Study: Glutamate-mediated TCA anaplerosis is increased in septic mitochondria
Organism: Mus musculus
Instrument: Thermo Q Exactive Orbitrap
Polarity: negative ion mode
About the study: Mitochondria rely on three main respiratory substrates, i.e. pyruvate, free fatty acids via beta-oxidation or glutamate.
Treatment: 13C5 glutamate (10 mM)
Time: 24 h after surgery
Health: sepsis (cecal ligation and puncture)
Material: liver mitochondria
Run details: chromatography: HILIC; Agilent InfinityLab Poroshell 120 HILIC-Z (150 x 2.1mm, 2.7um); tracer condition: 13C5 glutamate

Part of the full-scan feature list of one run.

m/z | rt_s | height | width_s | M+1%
141.017 | 209 | 4.3e6 | 9 | 4
208.071 | 209 | 2.7e5 | 8 | -
217.004 | 210 | 1.1e6 | 96 | -
121.030 | 210 | 8.7e5 | 113 | -
127.015 | 210 | 8.6e5 | 110 | 5
134.047 | 210 | 6.4e5 | 106 | -
141.017 | 211 | 4.3e6 | 9 | 4
87.045 | 211 | 8.3e5 | 112 | -
122.025 | 211 | 8.1e5 | 113 | 7
103.040 | 211 | 7.2e5 | 112 | -
94.030 | 211 | 7.1e5 | 106 | -
201.026 | 211 | 4.1e5 | 98 | 6
136.041 | 211 | 3.6e5 | 149 | -
118.030 | 211 | 2.8e5 | 110 | -
214.182 | 211 | 2.2e5 | 124 | -
127.002 | 211 | 7.4e5 | 39 | -
89.025 | 211 | 5.8e5 | 96 | -
209.071 | 215 | 1.8e6 | 4 | 9
244.131 | 215 | 1.3e6 | 8 | 12
372.072 | 216 | 2.7e5 | 22 | -
276.053 | 217 | 4.8e5 | 29 | -
290.069 | 217 | 2.4e6 | 13 | -
79.957 | 217 | 1.9e6 | 2 | -
79.956 | 217 | 2.9e5 | 2 | -
209.063 | 218 | 2.4e6 | 25 | -
156.103 | 218 | 8.2e5 | 5 | -
453.204 | 218 | 4.0e5 | 6 | 16
148.041 | 219 | 8.9e5 | 4 | -
114.056 | 219 | 4.5e5 | 3 | -
79.957 | 221 | 4.9e6 | 2 | -
208.145 | 221 | 2.3e5 | 5 | -
102.976 | 221 | 2.0e6 | 5 | -
208.059 | 222 | 1.3e6 | 7 | -
101.024 | 222 | 6.3e5 | 28 | -
121.030 | 222 | 6.1e5 | 6 | -
103.040 | 222 | 5.2e5 | 5 | -
207.193 | 222 | 3.9e5 | 2 | -
93.973 | 222 | 3.0e5 | 3 | -
141.017 | 224 | 1.2e6 | 7 | -
208.061 | 226 | 4.8e6 | 4 | -
121.030 | 226 | 7.4e5 | 19 | -
93.973 | 226 | 4.1e5 | 6 | -
292.042 | 226 | 3.9e5 | 30 | -
439.120 | 226 | 4.2e6 | 39 | -
148.041 | 226 | 1.0e6 | 12 | -
209.066 | 228 | 2.9e6 | 11 | -
417.127 | 228 | 2.8e5 | 9 | 19
208.069 | 229 | 4.5e6 | 8 | -
210.069 | 230 | 5.0e6 | 13 | -
206.050 | 230 | 6.2e5 | 16 | -
548.286 | 230 | 2.5e5 | 32 | -
208.047 | 232 | 3.2e5 | 7 | -
417.123 | 232 | 2.7e5 | 14 | -
127.015 | 233 | 6.0e5 | 23 | -
103.040 | 233 | 5.8e5 | 23 | -
93.972 | 233 | 5.1e5 | 5 | -
208.042 | 233 | 3.4e5 | 6 | -
208.089 | 233 | 3.2e5 | 15 | -
208.942 | 234 | 6.1e5 | 15 | -
210.064 | 234 | 5.1e5 | 15 | -
208.038 | 234 | 2.8e5 | 19 | -
208.053 | 235 | 6.5e5 | 12 | -
208.082 | 235 | 4.1e5 | 15 | -
208.048 | 235 | 3.4e5 | 5 | -
208.092 | 235 | 3.1e5 | 24 | -
81.953 | 235 | 3.8e5 | 9 | -
546.290 | 236 | 2.5e6 | 32 | 23
208.076 | 236 | 1.2e6 | 11 | -
207.193 | 237 | 6.2e5 | 14 | -
148.041 | 237 | 1.1e6 | 13 | -
206.050 | 237 | 9.9e5 | 4 | -
156.013 | 237 | 9.1e5 | 12 | 10
420.137 | 237 | 6.9e5 | 24 | -
93.972 | 237 | 6.6e5 | 7 | -
226.055 | 237 | 3.6e5 | 715 | -
222.045 | 238 | 5.6e5 | 28 | -
81.953 | 238 | 3.6e5 | 4 | -
207.659 | 238 | 2.8e5 | 6 | -
455.094 | 238 | 2.4e5 | 7 | -
208.474 | 238 | 2.4e5 | 12 | -
80.965 | 239 | 2.5e5 | 18 | -
419.134 | 240 | 3.7e6 | 30 | -
419.143 | 240 | 6.8e5 | 30 | -
441.116 | 240 | 4.4e5 | 37 | -
208.073 | 241 | 3.3e6 | 14 | 19
208.075 | 241 | 1.6e6 | 13 | -
206.050 | 241 | 7.4e5 | 9 | -
307.991 | 241 | 4.3e5 | 34 | -
156.103 | 241 | 1.0e6 | 22 | -
94.030 | 241 | 5.9e5 | 26 | -
440.124 | 243 | 6.9e5 | 39 | -
207.194 | 243 | 5.9e5 | 3 | -
417.132 | 243 | 4.3e5 | 5 | -
209.064 | 245 | 4.9e5 | 3 | -
156.103 | 245 | 9.1e5 | 3 | -
122.025 | 245 | 5.5e5 | 22 | 9
208.036 | 245 | 3.2e5 | 9 | -
114.056 | 246 | 6.3e5 | 29 | -
157.124 | 246 | 2.6e5 | 270 | -
156.013 | 247 | 6.0e5 | 2 | -
208.048 | 248 | 2.6e5 | 3 | -
148.041 | 248 | 1.0e6 | 5 | -
89.025 | 248 | 4.6e5 | 31 | -
156.103 | 249 | 1.1e6 | 3 | -
87.045 | 249 | 9.2e5 | 29 | -
122.025 | 249 | 5.0e5 | 5 | -
670.173 | 251 | 3.5e5 | 12 | 25
156.103 | 252 | 1.0e6 | 2 | -
618.347 | 252 | 2.9e5 | 37 | -
426.193 | 252 | 1.1e6 | 10 | 20
476.147 | 252 | 3.9e5 | 16 | -
133.052 | 252 | 2.4e5 | 2 | -
79.957 | 253 | 4.4e6 | 5 | -
290.069 | 253 | 3.0e6 | 23 | 10
467.220 | 253 | 6.1e5 | 11 | 22
267.074 | 255 | 1.0e6 | 11 | 12
301.131 | 255 | 3.6e5 | 10 | -
201.026 | 255 | 3.2e5 | 61 | 16
360.136 | 255 | 2.9e5 | 33 | 10
141.017 | 255 | 3.6e6 | 7 | -
151.063 | 255 | 3.3e6 | 3 | -
276.053 | 255 | 7.1e5 | 11 | 10
372.072 | 255 | 3.4e5 | 8 | 12
141.017 | 258 | 4.0e6 | 3 | -
217.120 | 258 | 3.7e6 | 12 | 11
187.109 | 258 | 9.6e5 | 20 | 10
99.009 | 258 | 2.4e5 | 2 | -
133.052 | 258 | 1.2e6 | 4 | -
201.125 | 259 | 6.0e5 | 31 | 10
217.004 | 259 | 9.9e5 | 36 | 8
127.002 | 259 | 7.5e5 | 29 | 5
141.017 | 260 | 4.3e6 | 5 | -
134.047 | 261 | 6.6e5 | 87 | -
89.025 | 261 | 6.1e5 | 73 | -
341.110 | 261 | 4.3e5 | 33 | -
99.009 | 261 | 2.7e5 | 6 | -
223.021 | 262 | 2.5e5 | 22 | -
133.052 | 263 | 2.2e6 | 4 | -
267.099 | 263 | 9.0e5 | 14 | 15
159.103 | 264 | 1.0e6 | 79 | -
103.040 | 264 | 7.5e5 | 85 | -
122.025 | 265 | 7.9e5 | 85 | -
382.118 | 265 | 5.8e5 | 25 | -
133.052 | 266 | 3.7e6 | 5 | -
141.017 | 268 | 4.0e6 | 7 | -
255.048 | 268 | 4.9e5 | 25 | -
133.052 | 270 | 5.2e6 | 7 | -
99.009 | 273 | 2.3e5 | 10 | -
233.066 | 273 | 7.0e5 | 98 | -
156.103 | 274 | 1.3e6 | 26 | -
259.150 | 274 | 3.8e5 | 26 | -
258.147 | 276 | 3.0e6 | 28 | -
369.079 | 276 | 4.3e5 | 54 | -
99.009 | 276 | 2.6e5 | 87 | -
101.025 | 277 | 7.2e5 | 88 | -
116.929 | 278 | 2.7e5 | 104 | -
106.070 | 281 | 2.7e6 | 16 | -
141.017 | 285 | 2.7e6 | 5 | -
151.060 | 285 | 3.5e5 | 4 | -
106.070 | 287 | 3.2e6 | 6 | -
493.180 | 287 | 2.7e5 | 79 | -
267.147 | 287 | 2.2e5 | 23 | 13
106.070 | 292 | 3.8e6 | 8 | -
141.017 | 292 | 2.4e6 | 5 | -
521.150 | 292 | 2.5e5 | 40 | -
249.092 | 295 | 1.4e6 | 5 | -
308.126 | 298 | 5.7e5 | 11 | 15
156.013 | 299 | 9.0e5 | 79 | -
141.017 | 299 | 2.8e6 | 38 | -
249.092 | 299 | 1.9e6 | 9 | -
156.103 | 299 | 1.4e6 | 50 | -
347.097 | 299 | 1.4e6 | 93 | -
148.041 | 299 | 1.1e6 | 76 | -
219.081 | 299 | 9.8e5 | 21 | 8
121.030 | 299 | 8.6e5 | 77 | -
214.071 | 299 | 3.8e5 | 214 | -
262.087 | 302 | 4.0e5 | 20 | -
267.099 | 302 | 6.3e5 | 17 | 12
499.168 | 302 | 2.7e5 | 37 | -
237.089 | 305 | 5.9e5 | 15 | 12
106.070 | 306 | 3.6e6 | 2 | -
114.056 | 308 | 7.8e5 | 107 | -
281.115 | 308 | 1.6e6 | 17 | 15
251.104 | 308 | 7.7e5 | 17 | 13
141.104 | 308 | 3.0e5 | 15 | -
294.110 | 308 | 2.2e5 | 18 | -
106.070 | 309 | 4.2e6 | 4 | -
169.099 | 309 | 3.6e5 | 18 | -
405.188 | 310 | 4.4e5 | 18 | -
249.092 | 313 | 9.6e5 | 7 | -
143.119 | 313 | 4.6e5 | 17 | 10
94.030 | 315 | 7.6e5 | 74 | -
102.976 | 318 | 3.8e5 | 26 | -
157.135 | 319 | 3.6e5 | 13 | -
258.147 | 323 | 2.4e6 | 14 | 12
202.128 | 323 | 1.2e6 | 17 | -
300.194 | 323 | 3.5e5 | 9 | 18
301.131 | 323 | 2.3e5 | 18 | -
75.009 | 323 | 9.2e5 | 224 | -
217.120 | 325 | 3.1e6 | 13 | 10
